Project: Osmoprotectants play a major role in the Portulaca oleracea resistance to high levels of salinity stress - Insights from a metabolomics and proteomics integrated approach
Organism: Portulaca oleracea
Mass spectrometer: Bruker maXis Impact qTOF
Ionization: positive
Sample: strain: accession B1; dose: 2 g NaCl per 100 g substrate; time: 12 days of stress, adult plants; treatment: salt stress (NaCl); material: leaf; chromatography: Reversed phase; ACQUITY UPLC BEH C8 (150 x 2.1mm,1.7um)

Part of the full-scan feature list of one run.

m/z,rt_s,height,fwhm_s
751.533,536,8.4e2,13
720.186,536,7.9e2,5
1013.222,536,9.6e2,27
860.644,536,7.4e2,4
758.219,537,8.7e2,8
297.877,537,1.0e3,13
896.641,537,8.0e2,10
360.322,537,8.0e2,9
489.804,538,1.1e3,26
749.612,538,8.8e2,7
1042.242,538,8.3e2,11
409.380,538,7.9e2,10
784.651,538,9.8e2,12
780.552,538,9.6e2,7
816.923,538,7.7e2,8
339.344,539,1.3e3,26
377.325,539,7.6e2,5
371.226,539,7.6e2,6
797.908,539,7.4e2,4
368.423,539,8.4e2,4
353.265,539,7.7e2,8
810.077,540,8.0e2,4
367.112,540,7.9e2,5
700.506,540,8.3e2,5
839.097,541,8.2e2,25
778.565,541,8.0e2,2
719.854,541,8.9e2,6
816.924,542,8.2e2,9
473.828,542,7.8e2,9
430.910,542,1.1e3,6
896.707,542,9.8e2,17
789.607,542,8.8e2,7
664.462,543,1.0e3,13
438.377,543,8.7e2,4
897.139,543,7.8e2,14
344.227,544,1.1e3,128
372.318,544,1.1e3,19
797.576,544,9.3e2,17
433.330,544,9.0e2,15
353.265,544,8.9e2,4
509.847,544,8.2e2,23
549.405,545,8.4e2,26
868.118,545,8.1e2,11
781.056,545,7.5e2,4
885.711,546,1.0e3,27
700.839,546,1.0e3,61
623.032,546,8.9e2,2
954.679,546,8.7e2,11
739.200,546,7.9e2,3
809.574,546,1.1e3,21
739.868,546,9.1e2,6
359.317,546,9.1e2,4
354.283,547,1.2e3,52
453.783,547,1.0e3,10
531.849,547,8.6e2,8
758.548,547,9.4e2,12
836.270,547,8.5e2,11
874.963,548,7.4e2,4
345.132,549,1.2e3,15
830.662,549,1.1e3,12
817.258,549,7.3e2,11
758.882,550,9.6e2,32
306.893,550,8.3e2,8
661.812,550,8.1e2,12
984.201,550,8.4e2,19
468.388,550,8.1e2,10
789.605,551,1.1e3,18
781.056,551,9.2e2,3
838.594,551,8.8e2,5
809.574,551,8.0e2,6
316.868,551,7.4e2,9
913.660,552,7.9e2,7
297.241,552,7.8e2,5
1521.966,552,7.4e2,4
926.161,553,8.2e2,12
438.377,553,1.2e3,14
1042.242,553,1.1e3,12
720.187,553,9.5e2,14
549.405,553,8.0e2,5
300.894,554,1.3e3,20
681.492,554,9.6e2,11
983.699,554,8.8e2,15
868.119,554,7.7e2,9
805.577,555,1.4e3,46
473.826,555,1.0e3,35
371.226,555,7.6e2,12
897.137,556,9.4e2,7
797.244,556,8.8e2,6
662.144,556,7.9e2,4
751.533,556,1.0e3,20
984.706,556,7.7e2,7
353.264,556,7.4e2,7
486.304,557,7.9e2,8
482.403,557,7.9e2,10
894.313,557,9.7e2,5
297.877,557,8.9e2,12
489.805,557,8.7e2,9
870.691,557,7.4e2,4
855.621,558,7.4e2,4
758.218,558,8.4e2,12
836.606,558,8.0e2,13
360.321,559,7.2e2,7
458.260,560,8.6e2,6
887.564,560,7.2e2,11
642.798,560,8.8e2,6
654.331,560,8.1e2,3
780.553,560,7.4e2,11
777.894,561,1.3e3,6
700.508,561,1.2e3,3
367.112,561,8.3e2,7
468.388,561,8.7e2,15
874.965,561,8.5e2,10
300.929,562,1.0e3,7
431.241,562,8.5e2,3
297.242,562,7.6e2,11
797.911,562,9.6e2,4
810.075,562,9.2e2,13
486.305,562,9.0e2,18
473.826,563,1.0e3,35
406.328,563,7.7e2,6
855.953,563,7.2e2,13
306.892,563,8.2e2,8
758.884,563,7.6e2,2
388.252,564,8.9e2,6
983.699,564,8.8e2,11
486.305,564,9.0e2,18
1521.962,564,7.8e2,6
874.714,565,1.0e3,31
955.182,565,9.5e2,26
549.404,566,9.1e2,8
784.648,566,1.1e3,32
1012.717,566,8.7e2,6
345.132,567,1.3e3,12
954.680,567,1.1e3,23
438.378,567,8.0e2,12
896.637,568,1.1e3,25
839.098,568,7.2e2,6
433.330,568,8.0e2,10
926.159,568,7.7e2,7
461.361,569,9.8e2,64
984.200,569,8.5e2,7
780.554,570,8.6e2,10
300.894,570,8.1e2,9
495.830,570,7.8e2,4
322.915,570,7.2e2,6
550.625,571,7.7e2,5
669.535,571,7.6e2,12
306.895,572,7.3e2,4
443.464,573,1.5e3,11
836.269,573,9.8e2,6
360.322,573,8.2e2,4
345.134,573,9.9e2,17
308.193,573,8.0e2,10
838.596,573,7.5e2,6
531.850,574,1.1e3,3
463.389,574,1.5e3,12
523.861,574,8.2e2,10
739.200,574,7.6e2,10
517.437,575,8.8e2,7
839.098,575,8.3e2,6
1013.223,575,7.3e2,15
664.462,575,9.0e2,24
501.463,575,8.4e2,4
448.419,576,1.4e3,17
805.578,576,8.4e2,6
1012.721,576,9.7e2,12
758.550,576,8.8e2,10
739.871,576,8.1e2,7
1071.262,577,8.4e2,3
925.758,577,1.0e3,12
751.533,577,7.9e2,9
648.606,578,1.1e3,13
868.117,578,8.4e2,19
362.863,578,7.3e2,4
662.145,578,7.2e2,7
809.575,579,1.0e3,22
923.008,579,1.1e3,73
904.831,579,7.8e2,4
367.111,580,8.8e2,13
468.389,580,7.4e2,4
739.535,581,1.1e3,19
324.152,581,1.0e3,29
867.615,581,8.9e2,3
816.925,581,7.8e2,9
897.139,581,8.4e2,18
836.272,581,8.1e2,3
838.595,581,7.8e2,27
720.188,582,1.1e3,44
856.676,583,1.3e3,13
857.679,583,1.1e3,12
984.202,583,9.9e2,12
378.899,583,9.6e2,44
887.558,583,8.7e2,9
431.240,583,7.2e2,6
797.241,584,1.0e3,9
359.315,584,9.8e2,32
797.911,584,9.4e2,5
739.868,584,7.6e2,7
925.657,584,8.2e2,8
758.881,585,9.6e2,41
1521.965,585,8.0e2,3
1041.740,585,8.5e2,10
471.794,586,1.2e3,9
867.617,586,8.7e2,9
752.036,586,7.9e2,4
430.911,587,9.4e2,7
719.853,587,9.2e2,37
438.377,587,8.6e2,21
777.893,587,8.6e2,8
473.826,587,9.1e2,26
306.892,587,9.1e2,23
664.463,587,8.6e2,7
758.218,587,7.9e2,4
429.371,587,7.6e2,9
409.380,588,8.8e2,24
693.491,588,8.4e2,6
433.330,588,7.8e2,8
424.895,588,8.8e2,28
324.151,589,7.9e2,6
430.908,590,1.1e3,2
620.575,590,1.1e3,9
509.847,590,8.9e2,6
699.593,590,1.2e3,33
727.575,591,8.6e2,10
681.491,591,8.5e2,16
436.276,591,1.1e3,81
780.554,591,8.4e2,23
896.638,591,8.1e2,25
664.464,592,8.2e2,3
722.511,592,7.4e2,5
315.155,592,7.8e2,8
778.229,593,8.0e2,17
300.894,593,1.1e3,31
897.138,593,8.0e2,7
684.198,594,8.1e2,4
523.862,594,8.7e2,17
431.238,595,8.5e2,7
430.909,595,8.0e2,4
468.387,595,1.0e3,21
297.878,595,8.0e2,6
855.618,595,7.9e2,35
1013.222,595,7.5e2,7
433.330,596,1.1e3,9
300.929,596,8.8e2,6
353.265,596,8.3e2,10
324.151,597,9.6e2,4
752.034,597,7.4e2,10
716.565,597,1.2e3,65
722.518,598,9.2e2,5
913.659,598,8.8e2,9
739.534,598,8.3e2,9
344.227,598,1.2e3,22
816.587,598,7.2e2,7
810.077,599,7.7e2,14
623.029,599,7.6e2,5
694.638,599,1.3e3,56
925.758,599,1.0e3,21
720.523,599,9.5e2,7
313.273,599,8.2e2,5
868.117,600,8.0e2,11
345.131,600,1.1e3,15
700.838,600,9.7e2,13
549.404,600,8.8e2,62
406.328,600,8.2e2,17
359.315,600,7.6e2,3
952.350,600,7.6e2,6
839.096,601,7.9e2,15
954.681,601,7.8e2,9
816.923,601,1.1e3,29
362.863,601,7.9e2,4
499.316,601,7.3e2,3
923.007,602,1.1e3,177
379.010,602,9.6e2,2
1521.958,602,8.6e2,2
297.877,602,7.4e2,3
324.152,602,1.2e3,11
700.509,603,8.0e2,5
739.200,603,7.4e2,12
371.226,603,7.2e2,2
315.153,603,8.8e2,5
397.270,603,7.8e2,9
925.657,603,7.6e2,22
874.965,604,9.5e2,11
642.796,604,8.5e2,4
758.217,604,8.4e2,11
739.534,605,1.3e3,21
489.802,605,1.1e3,8
395.364,605,9.6e2,14
900.726,605,8.2e2,4
778.228,606,8.8e2,27
306.891,606,8.4e2,6
388.252,607,1.1e3,26
836.269,607,8.9e2,37
345.132,608,1.0e3,3
984.200,608,9.1e2,39
797.909,608,9.7e2,4
371.226,609,1.0e3,4
797.577,610,9.2e2,6
409.380,610,8.3e2,8
431.239,610,7.8e2,7
468.388,610,1.1e3,2
509.847,610,9.7e2,12
623.028,610,7.5e2,3
720.521,611,9.4e2,9
308.192,611,8.3e2,8
664.460,611,8.0e2,5
378.897,611,7.9e2,9
983.700,612,1.1e3,26
681.491,612,9.8e2,37
654.332,612,8.6e2,3
868.119,612,8.1e2,3
797.244,612,7.4e2,4
489.805,613,1.1e3,4
359.315,613,7.4e2,7
720.188,613,7.4e2,8
1013.220,613,8.1e2,13
523.862,614,1.1e3,15
424.894,614,1.0e3,33
353.265,614,8.5e2,21
513.841,614,8.3e2,4
700.507,614,7.5e2,4
872.707,614,7.3e2,6
345.133,614,8.6e2,7
433.330,614,7.6e2,10
897.139,615,1.0e3,42
855.618,615,9.1e2,17
397.270,615,7.8e2,4
777.895,615,7.5e2,4
473.827,616,1.0e3,15
751.534,616,9.4e2,20
438.378,616,8.6e2,12
810.076,616,9.5e2,3
495.830,617,8.2e2,25
1042.244,617,7.3e2,6
868.118,617,1.0e3,7
664.463,617,1.0e3,32
781.054,617,8.2e2,6
550.626,617,7.9e2,6
954.681,618,8.4e2,7
308.192,618,7.6e2,2
874.965,618,8.1e2,4
486.304,619,1.0e3,43
926.159,619,9.3e2,28
549.537,619,1.0e3,4
838.595,620,9.4e2,73
433.330,620,8.5e2,4
367.112,620,7.9e2,3
1013.224,620,7.5e2,4
894.315,621,7.4e2,6
461.361,621,9.6e2,44
336.928,622,7.2e2,2
297.877,622,1.2e3,30
379.012,622,1.0e3,3
752.037,622,8.8e2,4
324.151,622,7.9e2,12
371.226,622,7.7e2,7
513.840,623,1.1e3,8
896.637,623,9.4e2,25
306.893,623,7.4e2,2
531.850,623,1.3e3,8
887.726,623,1.2e3,25
839.095,623,9.0e2,12
904.829,624,1.1e3,55
521.771,624,8.1e2,6
1521.967,624,7.8e2,14
739.867,624,7.3e2,6
388.252,624,1.1e3,24
954.679,625,1.1e3,4
523.861,625,1.2e3,36
758.882,625,9.8e2,23
720.522,626,1.0e3,8
905.834,626,7.6e2,4
777.894,626,9.2e2,15
855.952,627,7.3e2,5
925.657,627,1.0e3,12
438.377,627,9.0e2,33
780.553,627,8.7e2,16
367.112,627,8.4e2,10
720.187,628,1.2e3,17
700.839,628,1.0e3,12
1013.221,628,9.2e2,5
868.115,628,8.0e2,3
810.077,628,7.6e2,7
778.229,628,9.2e2,32
341.302,628,9.0e2,2
300.928,628,8.9e2,5
315.154,628,8.6e2,6
955.180,629,1.1e3,17
495.831,629,7.8e2,2
894.310,629,8.6e2,4
809.574,629,8.1e2,40
803.570,630,1.2e3,13
397.271,630,8.1e2,4
752.035,630,7.9e2,5
719.853,630,9.6e2,17
395.365,630,8.0e2,21
354.282,630,7.6e2,12
722.512,631,9.5e2,10
739.534,631,9.2e2,21
804.575,631,9.0e2,7
